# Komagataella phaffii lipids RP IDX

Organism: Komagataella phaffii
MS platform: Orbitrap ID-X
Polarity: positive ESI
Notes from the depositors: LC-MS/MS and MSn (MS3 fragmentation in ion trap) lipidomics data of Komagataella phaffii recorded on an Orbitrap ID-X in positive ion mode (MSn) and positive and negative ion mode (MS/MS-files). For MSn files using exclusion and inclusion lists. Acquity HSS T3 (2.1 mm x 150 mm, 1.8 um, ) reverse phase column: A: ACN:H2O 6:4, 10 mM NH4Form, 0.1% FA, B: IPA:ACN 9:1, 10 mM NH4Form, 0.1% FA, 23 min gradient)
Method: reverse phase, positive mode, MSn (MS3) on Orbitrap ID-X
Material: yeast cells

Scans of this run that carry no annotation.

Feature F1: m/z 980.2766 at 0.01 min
above 20% of base peak: 221.133, 280.988, 298.956, 354.989, 429.110
5-20%: 225.066, 284.998, 344.860, 359.247, 414.934, 555.525, 563.034, 594.608, 777.844

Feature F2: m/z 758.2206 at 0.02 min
above 20% of base peak: 281.016, 340.943, 429.097, 503.147
5-20%: 248.928, 325.037, 326.932, 355.077, 414.983, 429.940, 621.797, 689.970, 690.784
below 5%: 573.354

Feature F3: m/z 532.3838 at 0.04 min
above 20% of base peak: 515.374
5-20%: 86.915, 88.876, 133.099, 166.972, 177.164, 233.112, 276.885, 277.209, 360.835, 378.848, 477.862, 495.555, 512.112

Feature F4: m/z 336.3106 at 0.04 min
above 20% of base peak: 89.039, 151.128
5-20%: 59.990, 85.039, 90.958, 133.010, 219.090, 283.037, 291.081, 319.856

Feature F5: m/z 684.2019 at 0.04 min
above 20% of base peak: 341.248, 354.927, 359.039, 429.134, 429.500
5-20%: 148.917, 220.916, 239.070, 257.113, 295.257, 340.918, 428.654, 488.965, 579.039

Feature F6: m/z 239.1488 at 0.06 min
above 20% of base peak: 89.035
5-20%: 111.010, 112.033, 133.104, 137.023, 143.059, 154.028, 179.051, 184.917, 215.917
below 5%: 151.024

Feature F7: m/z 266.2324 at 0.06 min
above 20% of base peak: 98.956
5-20%: 58.997, 60.075, 89.036, 95.024, 102.086, 133.023, 137.084, 137.957, 155.057, 189.183, 211.216
below 5%: 100.082, 111.042

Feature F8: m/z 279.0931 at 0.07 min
above 20% of base peak: 148.965, 164.824, 195.123, 219.143, 223.137, 251.045, 259.150
5-20%: 80.963, 131.017, 173.223, 178.090, 202.209, 220.150, 243.197

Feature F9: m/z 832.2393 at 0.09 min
above 20% of base peak: 355.097, 359.167
5-20%: 148.896, 226.943, 281.090, 284.761, 298.905, 340.939, 368.887, 399.057, 423.693, 479.460, 502.935, 611.509

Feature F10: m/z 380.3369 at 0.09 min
above 20% of base peak: 195.139, 363.246
5-20%: 89.039, 123.115, 132.993, 226.922, 233.932, 244.973, 336.153, 338.311
below 5%: 150.935

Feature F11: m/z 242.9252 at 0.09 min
above 20% of base peak: 107.007, 114.999, 123.064, 133.012, 151.022, 159.969, 164.862, 174.879, 178.084, 183.088, 184.062, 198.232, 200.904, 215.142

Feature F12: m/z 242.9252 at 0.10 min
above 20% of base peak: 106.883, 174.854, 182.979, 225.088
5-20%: 181.073, 197.150, 198.935, 200.043, 201.081, 201.853, 202.194, 226.133
below 5%: 186.985, 202.953

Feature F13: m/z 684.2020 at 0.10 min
above 20% of base peak: 354.757, 429.039, 462.989
5-20%: 88.963, 104.994, 223.047, 225.209, 299.134, 340.938, 341.290, 355.084, 548.253, 569.880, 589.286

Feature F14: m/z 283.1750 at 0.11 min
above 20% of base peak: 88.876, 96.013, 101.057, 101.996, 115.026, 133.110, 171.037, 179.912, 218.905, 219.229, 241.266, 265.010, 266.086
5-20%: 83.044

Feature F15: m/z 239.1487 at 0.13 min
above 20% of base peak: 88.977, 133.070
5-20%: 119.034, 147.039, 177.152, 179.156, 194.152, 216.078
below 5%: 93.005, 114.017

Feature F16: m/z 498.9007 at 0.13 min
above 20% of base peak: 90.971, 105.125, 132.979, 159.090, 226.909
5-20%: 191.027, 227.783, 242.302, 283.298, 294.999, 305.118, 316.702, 395.252, 464.364

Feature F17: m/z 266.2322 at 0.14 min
above 20% of base peak: 98.891
5-20%: 57.992, 58.985, 88.973, 133.044, 154.882, 163.090, 169.120, 179.090, 221.051, 231.153, 250.089

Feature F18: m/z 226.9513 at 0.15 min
above 20% of base peak: 84.906, 91.065
5-20%: 120.979, 126.008, 143.958, 144.964, 158.986, 209.208
below 5%: 80.988, 95.035, 100.900, 109.053, 118.023, 185.921

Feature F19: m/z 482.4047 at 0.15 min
above 20% of base peak: 89.059, 133.003, 283.165
5-20%: 177.091, 225.022, 239.099, 296.884, 298.214, 346.741, 347.178, 465.366
below 5%: 278.265, 409.334, 436.992

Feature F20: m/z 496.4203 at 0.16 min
above 20% of base peak: 89.014, 133.082, 283.158, 479.516
5-20%: 105.092, 156.835, 177.019, 270.911, 271.298, 271.902, 450.448, 468.825, 480.340
below 5%: 359.781

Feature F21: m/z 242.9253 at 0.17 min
above 20% of base peak: 94.931, 106.915, 137.055, 142.063, 158.873, 160.096, 172.047, 179.153, 183.237, 199.057, 202.077, 206.996, 225.080, 226.171

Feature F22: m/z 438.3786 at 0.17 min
above 20% of base peak: 239.101
5-20%: 220.867, 230.078, 288.842
below 5%: 84.886, 91.099, 115.954, 127.143, 221.753, 262.112, 303.104

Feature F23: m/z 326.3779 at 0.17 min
above 20% of base peak: 120.923, 143.017, 145.029, 164.928, 182.951, 186.141, 205.115, 232.878, 233.876, 250.990, 252.153, 283.347, 285.162, 309.349

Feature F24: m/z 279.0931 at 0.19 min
above 20% of base peak: 148.939, 195.101, 219.082, 223.002, 251.077
5-20%: 56.943, 95.043, 172.876, 176.905, 200.985, 233.078
below 5%: 261.970

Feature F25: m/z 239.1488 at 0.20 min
above 20% of base peak: 89.122, 133.042, 221.281
5-20%: 58.961, 81.001, 90.955, 95.078, 151.128, 160.804, 162.908, 195.081, 197.101, 197.853, 203.974

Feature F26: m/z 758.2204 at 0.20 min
above 20% of base peak: 281.042, 341.006, 429.089, 503.092
5-20%: 249.000, 265.140, 327.047, 354.920, 415.026, 429.453, 430.174, 622.745
below 5%: 298.909, 723.467

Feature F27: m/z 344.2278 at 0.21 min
above 20% of base peak: 133.003, 177.011, 327.128, 344.224
5-20%: 115.071, 125.880, 135.134, 174.887, 181.066, 182.113, 270.249, 270.799, 285.273, 309.120

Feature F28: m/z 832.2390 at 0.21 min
above 20% of base peak: 221.091, 355.092, 577.052
5-20%: 88.978, 280.915, 299.242, 369.192, 415.115, 418.866, 429.101, 503.228, 568.981, 605.505, 745.357

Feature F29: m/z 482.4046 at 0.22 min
above 20% of base peak: 89.031, 133.108, 283.236
5-20%: 104.909, 176.984, 220.976, 226.819, 248.999, 277.738, 288.846, 326.882, 391.733, 414.819, 465.424

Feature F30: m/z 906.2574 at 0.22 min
above 20% of base peak: 266.918, 325.100, 341.049, 341.921, 355.001, 356.314, 429.206, 430.198, 770.851, 860.729, 861.344, 882.609, 884.275
5-20%: 838.880

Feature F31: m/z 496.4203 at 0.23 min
above 20% of base peak: 271.128, 283.209, 479.253
5-20%: 85.094, 165.129, 229.144, 274.909, 451.344, 451.720, 478.687
below 5%: 195.205, 375.355

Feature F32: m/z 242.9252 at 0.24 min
above 20% of base peak: 84.004, 108.913, 118.999, 133.076, 139.946, 141.962, 155.917, 174.221, 175.026, 177.900, 183.015, 189.884, 194.939, 226.167

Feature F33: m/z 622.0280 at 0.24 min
above 20% of base peak: 90.879, 169.971, 175.194, 226.895, 281.770, 287.167, 315.760, 443.274, 488.150

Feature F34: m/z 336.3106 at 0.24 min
above 20% of base peak: 89.024, 151.088
5-20%: 133.091, 158.806, 296.015
below 5%: 90.930, 96.996, 113.895, 124.865, 140.115, 238.848, 301.349, 319.118

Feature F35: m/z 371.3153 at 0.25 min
above 20% of base peak: 111.015, 129.101, 146.983
5-20%: 71.028, 284.843, 311.763
below 5%: 113.083, 133.141, 228.137, 259.107, 269.056, 335.276, 353.039, 354.821

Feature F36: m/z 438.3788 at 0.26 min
above 20% of base peak: 89.072, 239.180, 421.425
5-20%: 91.050, 104.142, 133.036, 220.881, 233.955, 242.142, 271.028, 313.019, 349.981
below 5%: 166.868, 306.955

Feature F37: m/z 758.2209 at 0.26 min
above 20% of base peak: 281.059, 340.978, 415.025, 429.152, 503.055
5-20%: 249.128, 264.929, 324.925, 354.905, 498.842, 502.370, 503.594, 690.200, 690.713

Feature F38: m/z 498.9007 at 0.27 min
above 20% of base peak: 158.835, 226.873
5-20%: 91.006, 105.066, 179.855, 235.095, 251.257, 362.982, 430.913
below 5%: 121.044, 295.105

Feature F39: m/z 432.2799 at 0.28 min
above 20% of base peak: 89.035, 132.867, 158.881, 176.896, 177.212, 371.909, 415.352
5-20%: 181.046, 261.051, 264.949, 319.160, 346.826, 416.107
below 5%: 415.671

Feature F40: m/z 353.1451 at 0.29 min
above 20% of base peak: 81.056, 157.964, 246.203, 254.200, 266.166, 266.904, 292.918, 337.116
5-20%: 179.066

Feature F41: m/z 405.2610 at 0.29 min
above 20% of base peak: 185.149, 302.080

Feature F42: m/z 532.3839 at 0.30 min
above 20% of base peak: 133.102, 209.209, 515.397, 532.388
5-20%: 174.879, 221.095, 235.125, 277.261, 321.231, 328.734, 397.008, 403.445, 513.887
below 5%: 131.110

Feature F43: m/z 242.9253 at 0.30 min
above 20% of base peak: 119.020, 138.087, 156.857, 159.848, 178.039, 198.030, 201.899, 202.226, 225.164, 226.287

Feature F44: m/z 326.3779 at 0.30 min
above 20% of base peak: 98.941, 164.931, 182.916, 210.952, 223.269, 232.933, 250.150, 250.956, 291.108
5-20%: 116.999, 238.814

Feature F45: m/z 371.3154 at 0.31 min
above 20% of base peak: 71.033, 101.076, 110.947, 129.120, 146.987
5-20%: 241.144
below 5%: 154.982, 236.047, 236.810, 285.023, 354.058, 356.123

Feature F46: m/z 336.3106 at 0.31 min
above 20% of base peak: 151.080
5-20%: 87.020, 89.027, 106.993, 132.995, 263.262, 319.065, 319.397
below 5%: 119.067, 164.852, 199.205, 285.268, 295.136

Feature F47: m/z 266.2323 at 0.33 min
above 20% of base peak: 98.958
5-20%: 58.931, 73.974, 139.979, 154.967, 161.026, 184.911, 206.936, 230.986, 249.213
below 5%: 83.092, 116.130, 201.214

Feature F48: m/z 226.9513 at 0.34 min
above 20% of base peak: 84.925, 90.998, 125.955
5-20%: 100.080, 143.938, 145.022, 158.899, 166.965
below 5%: 93.079, 94.923, 141.061, 151.062, 180.923, 199.129

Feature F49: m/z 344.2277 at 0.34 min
above 20% of base peak: 89.018, 132.940, 176.913, 290.807, 327.205, 328.290
5-20%: 84.976, 131.038, 156.909, 203.764, 240.133

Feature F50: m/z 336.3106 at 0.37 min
above 20% of base peak: 89.023, 151.018
5-20%: 84.981, 132.945, 209.958, 275.882, 301.006, 319.258

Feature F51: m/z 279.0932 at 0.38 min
above 20% of base peak: 149.002, 195.213, 219.146, 223.119, 250.960, 251.289
5-20%: 56.970, 69.008, 72.960, 86.987, 89.036, 171.208, 177.042, 219.752

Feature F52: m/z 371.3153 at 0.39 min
above 20% of base peak: 111.040, 129.027, 147.032
5-20%: 71.084, 89.059, 98.938, 101.063, 241.224, 285.176, 336.388, 355.108
below 5%: 268.141

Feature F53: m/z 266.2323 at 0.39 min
above 20% of base peak: 59.091, 98.925, 249.175, 250.214
5-20%: 75.969, 101.022, 107.025, 133.070, 155.105, 160.056, 193.077, 196.983, 207.065, 225.840

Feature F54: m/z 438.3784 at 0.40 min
above 20% of base peak: 89.032, 239.168
5-20%: 221.006, 227.065, 283.920, 288.980, 314.758, 320.056, 327.063, 392.273

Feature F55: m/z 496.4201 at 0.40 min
above 20% of base peak: 89.013, 133.143, 271.151, 283.189
5-20%: 71.019, 87.001, 293.367, 297.163, 376.117, 478.455

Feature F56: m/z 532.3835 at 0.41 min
above 20% of base peak: 89.008, 177.103, 515.389, 515.723
5-20%: 102.861, 134.926, 147.131, 164.938, 227.052, 321.186, 409.211, 427.271, 453.150, 514.847

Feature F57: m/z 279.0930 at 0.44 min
above 20% of base peak: 279.090
5-20%: 148.959, 223.063, 251.015
below 5%: 134.890, 167.090, 177.132, 178.070, 178.906, 194.969, 195.920, 219.030, 232.909

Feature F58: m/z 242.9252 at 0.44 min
above 20% of base peak: 94.875, 106.878, 119.016, 147.074, 173.905, 183.111, 187.189, 202.093, 219.994

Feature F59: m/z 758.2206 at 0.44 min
above 20% of base peak: 281.044, 429.115, 503.016, 503.328
5-20%: 248.917, 264.935, 269.249, 340.979, 354.978, 355.327, 415.038, 621.939, 622.715, 689.681

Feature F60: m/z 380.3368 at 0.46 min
above 20% of base peak: 195.228, 363.141
5-20%: 71.001, 89.027, 156.904, 159.069, 177.052, 195.915, 244.872, 322.135, 362.237
below 5%: 101.078, 162.881, 346.146

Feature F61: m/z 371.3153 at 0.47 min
above 20% of base peak: 110.959, 129.057, 147.002
5-20%: 71.014, 83.106, 101.046, 241.194, 268.794, 269.200, 308.942
below 5%: 74.093, 339.070, 352.911, 354.834

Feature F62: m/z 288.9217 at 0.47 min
above 20% of base peak: 90.901, 171.064, 220.890
5-20%: 123.079, 160.068, 226.088
below 5%: 71.053, 106.871, 206.233, 229.077

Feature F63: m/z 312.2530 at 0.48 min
above 20% of base peak: 183.058
5-20%: 173.090, 233.066, 239.093, 246.746, 295.130
below 5%: 89.006, 107.051, 139.070, 164.888, 225.078, 270.046

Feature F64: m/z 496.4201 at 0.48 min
above 20% of base peak: 89.021, 133.069, 271.198, 283.146, 479.517
5-20%: 71.040, 104.929, 159.026, 250.955, 297.251, 324.819, 337.912, 382.230
below 5%: 480.096

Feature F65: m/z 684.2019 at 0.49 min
above 20% of base peak: 225.178, 355.025, 429.150
5-20%: 221.022, 223.019, 239.210, 294.089, 295.280, 298.901, 359.004, 369.027, 463.653
below 5%: 85.020, 234.294

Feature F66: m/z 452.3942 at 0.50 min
above 20% of base peak: 239.058, 317.084, 407.180
5-20%: 133.099, 156.901, 176.984, 213.102, 226.964, 253.013, 255.091, 261.176, 310.011, 392.947, 435.157

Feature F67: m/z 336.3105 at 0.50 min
above 20% of base peak: 89.005, 151.018
5-20%: 75.962, 91.002, 132.866, 191.156, 226.757, 276.081, 308.773, 319.216
below 5%: 171.056

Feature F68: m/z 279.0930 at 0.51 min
above 20% of base peak: 148.945, 218.918, 223.020, 251.125
5-20%: 166.933, 172.115, 177.873, 195.123, 219.219, 233.104
below 5%: 159.869, 165.147, 171.066

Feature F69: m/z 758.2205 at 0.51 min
above 20% of base peak: 220.962, 299.017, 354.996, 358.929, 429.032, 503.176
5-20%: 209.061, 281.058, 296.047, 325.007, 344.222, 356.326, 415.046, 687.435

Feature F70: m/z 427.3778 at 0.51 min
above 20% of base peak: 70.919, 85.006, 111.013, 177.040, 209.042, 245.016, 335.808

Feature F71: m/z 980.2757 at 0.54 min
above 20% of base peak: 128.160, 129.878, 299.062, 355.070, 429.090, 442.847, 475.049, 541.826, 564.486, 698.684, 752.187, 766.857, 787.899, 863.860

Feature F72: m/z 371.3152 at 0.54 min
above 20% of base peak: 111.018, 129.066, 147.061
5-20%: 71.019, 83.043, 101.058, 241.227, 259.105, 282.892, 285.060, 339.079, 354.988
below 5%: 91.981, 164.952

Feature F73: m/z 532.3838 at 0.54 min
above 20% of base peak: 89.082, 132.918, 277.201, 403.317, 515.284
5-20%: 87.019, 147.104, 165.067, 177.220, 209.029, 243.033, 253.032, 321.305, 515.856

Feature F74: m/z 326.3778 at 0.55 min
above 20% of base peak: 98.940, 118.008, 121.061, 174.929, 206.160, 208.241, 223.957, 239.084, 285.009

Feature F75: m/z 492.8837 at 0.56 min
above 20% of base peak: 220.979, 288.996
5-20%: 90.918, 295.111, 333.986, 407.679
below 5%: 121.043, 158.876

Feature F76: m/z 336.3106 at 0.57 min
above 20% of base peak: 89.060, 151.004
5-20%: 59.998, 115.058, 169.193, 236.912, 242.763, 275.912, 308.125, 319.051
below 5%: 132.998

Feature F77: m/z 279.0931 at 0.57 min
above 20% of base peak: 148.930, 167.139, 195.078, 201.003, 218.982, 223.066, 232.885, 233.235, 251.047, 262.254
5-20%: 129.084, 144.877, 196.971, 204.913

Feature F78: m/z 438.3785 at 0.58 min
above 20% of base peak: 89.086, 239.073
5-20%: 85.122, 133.106, 177.021, 254.802, 271.254, 356.702, 421.332
below 5%: 253.008, 306.911

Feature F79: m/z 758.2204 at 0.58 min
above 20% of base peak: 281.056, 341.026, 429.032, 503.149
5-20%: 264.928, 298.880, 354.964, 414.989, 504.602, 622.849, 689.898, 690.842, 711.828, 734.476

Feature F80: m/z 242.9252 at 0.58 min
above 20% of base peak: 93.068, 106.990, 113.935, 137.038, 159.954, 177.806, 183.015, 199.082, 201.031
5-20%: 88.929, 102.029, 147.031, 163.087, 179.041

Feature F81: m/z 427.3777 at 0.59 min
above 20% of base peak: 70.999, 89.074, 101.139, 111.016, 129.086, 269.129, 366.133
5-20%: 80.932, 203.182, 287.738, 381.335, 387.042

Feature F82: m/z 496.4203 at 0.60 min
above 20% of base peak: 89.060, 133.015, 283.139, 375.262
5-20%: 177.076, 195.075, 209.240, 221.114, 239.299, 271.076, 300.881, 360.179, 436.443, 478.539

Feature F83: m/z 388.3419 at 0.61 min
above 20% of base peak: 89.042, 111.080, 129.002, 133.062, 146.956, 371.301
5-20%: 101.048, 161.974, 215.177, 221.029, 290.957, 320.858, 327.166, 370.888

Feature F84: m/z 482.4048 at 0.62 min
above 20% of base peak: 283.066
5-20%: 97.062, 126.165, 133.087, 195.004, 222.941, 239.226, 283.854, 289.060, 359.194, 361.125, 421.414
below 5%: 176.927, 335.849

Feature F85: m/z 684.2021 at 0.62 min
above 20% of base peak: 221.177, 224.888, 299.351, 339.739, 357.356, 359.142, 400.910, 401.253, 428.999
5-20%: 225.202, 280.915, 295.087, 358.676, 400.307

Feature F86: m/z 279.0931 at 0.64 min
above 20% of base peak: 223.085, 232.957, 251.123
5-20%: 80.918, 87.050, 94.102, 129.046, 144.913, 149.081, 167.023, 195.144, 205.078, 219.051, 261.244

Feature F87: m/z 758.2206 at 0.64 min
above 20% of base peak: 281.099, 341.030, 414.996, 429.242, 503.191
5-20%: 249.065, 325.000, 355.027, 428.933, 604.659, 690.591
below 5%: 264.992, 298.865, 498.789

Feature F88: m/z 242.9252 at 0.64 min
above 20% of base peak: 174.908
5-20%: 106.987, 182.888, 200.986, 202.007, 225.142, 226.218
below 5%: 151.103, 197.085, 208.031, 214.985

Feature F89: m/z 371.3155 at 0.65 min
above 20% of base peak: 101.018, 111.006, 129.121, 147.087
5-20%: 70.981, 268.176, 354.992
below 5%: 164.801, 259.060, 285.020

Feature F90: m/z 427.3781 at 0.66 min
above 20% of base peak: 91.037, 111.076, 129.149, 269.258, 289.328, 290.852, 309.744, 328.755
5-20%: 143.170, 147.004, 196.202, 337.768

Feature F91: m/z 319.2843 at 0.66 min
above 20% of base peak: 88.935, 151.028, 164.905, 169.092, 222.913, 251.102, 259.110, 260.072, 278.878
5-20%: 131.166, 147.054, 155.133, 202.061, 241.160
